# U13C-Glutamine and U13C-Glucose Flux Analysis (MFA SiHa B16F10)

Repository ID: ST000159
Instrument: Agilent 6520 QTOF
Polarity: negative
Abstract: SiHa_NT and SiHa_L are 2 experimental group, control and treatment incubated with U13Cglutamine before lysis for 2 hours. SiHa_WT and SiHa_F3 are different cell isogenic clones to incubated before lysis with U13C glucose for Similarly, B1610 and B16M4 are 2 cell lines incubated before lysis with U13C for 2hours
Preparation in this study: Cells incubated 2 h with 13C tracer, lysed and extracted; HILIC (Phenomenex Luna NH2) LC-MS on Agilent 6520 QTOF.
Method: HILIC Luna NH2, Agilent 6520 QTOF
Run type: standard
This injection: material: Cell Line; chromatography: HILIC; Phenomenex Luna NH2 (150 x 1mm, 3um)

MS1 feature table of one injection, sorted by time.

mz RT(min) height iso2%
533.813 12.51 1.3e3 -
417.846 12.51 1.2e3 -
257.959 12.52 1.6e3 -
473.851 12.52 1.6e3 -
310.349 12.52 1.2e3 -
258.926 12.54 2.3e3 -
346.019 12.54 1.9e3 -
176.046 12.54 1.6e3 -
317.928 12.54 1.5e3 -
705.995 12.54 1.4e3 -
373.048 12.54 1.4e3 -
477.826 12.54 1.1e3 -
409.833 12.54 1.1e3 -
684.178 12.54 1.1e3 -
255.236 12.56 1.7e3 -
343.937 12.56 1.3e3 -
364.890 12.56 1.2e3 -
349.027 12.56 1.2e3 -
318.922 12.56 1.2e3 -
417.839 12.56 1.1e3 -
347.016 12.57 1.3e3 -
423.993 12.57 1.2e3 -
632.758 12.57 1.1e3 -
510.893 12.59 1.4e3 -
318.914 12.59 1.1e3 -
409.826 12.61 1.3e3 -
331.854 12.62 1.4e3 -
271.087 12.64 2.7e3 -
689.715 12.64 1.3e3 -
246.940 12.66 1.4e3 -
216.914 12.66 1.2e3 -
958.990 12.66 1.2e3 -
406.978 12.66 1.1e3 -
364.826 12.67 1.5e3 -
406.983 12.67 1.3e3 -
690.733 12.69 1.2e3 -
339.883 12.71 1.7e3 -
407.284 12.71 1.3e3 -
504.816 12.72 1.9e3 -
332.003 12.72 1.8e3 -
554.776 12.72 1.6e3 -
373.954 12.72 1.2e3 -
457.831 12.72 1.2e3 -
317.927 12.76 1.8e3 -
314.901 12.76 1.5e3 -
318.913 12.76 1.2e3 -
296.890 12.77 3.0e3 -
639.715 12.77 1.5e3 -
361.950 12.79 1.1e3 -
623.207 12.81 2.5e3 -
382.836 12.81 1.2e3 -
504.821 12.82 1.9e3 -
330.017 12.82 1.3e3 -
423.994 12.82 1.2e3 -
364.829 12.84 1.2e3 -
612.784 12.86 1.6e3 -
709.196 12.86 1.4e3 -
399.842 12.87 1.9e3 -
266.153 12.87 1.5e3 -
632.207 12.87 1.3e3 -
572.244 12.89 1.1e3 -
631.748 12.91 2.4e3 -
808.646 12.91 1.8e3 -
690.723 12.91 1.4e3 -
258.921 12.92 2.2e3 -
504.813 12.92 1.8e3 50
334.850 12.94 2.9e3 -
497.310 12.94 1.7e3 -
477.823 12.94 1.4e3 -
743.148 12.94 1.1e3 -
416.825 12.96 1.9e3 -
283.973 12.96 1.8e3 -
373.953 12.96 1.6e3 -
355.032 12.96 1.2e3 -
145.942 12.96 1.1e3 -
310.352 12.97 1.3e3 -
407.991 12.97 1.2e3 -
554.781 12.99 1.8e3 -
497.316 12.99 1.4e3 -
595.783 12.99 1.3e3 -
612.791 13.01 1.7e3 -
314.902 13.01 1.5e3 -
417.847 13.01 1.2e3 -
429.200 13.01 1.1e3 -
750.690 13.04 2.0e3 -
451.938 13.04 2.0e3 -
285.048 13.04 1.8e3 -
389.987 13.04 1.2e3 -
374.954 13.04 1.2e3 -
332.001 13.06 1.9e3 -
866.015 13.06 1.6e3 -
555.783 13.06 1.3e3 -
810.658 13.06 1.1e3 -
457.831 13.06 1.1e3 -
456.839 13.07 2.7e3 -
317.930 13.07 1.4e3 -
398.866 13.09 2.6e3 -
471.296 13.09 2.3e3 -
423.795 13.09 2.2e3 -
458.833 13.09 1.1e3 -
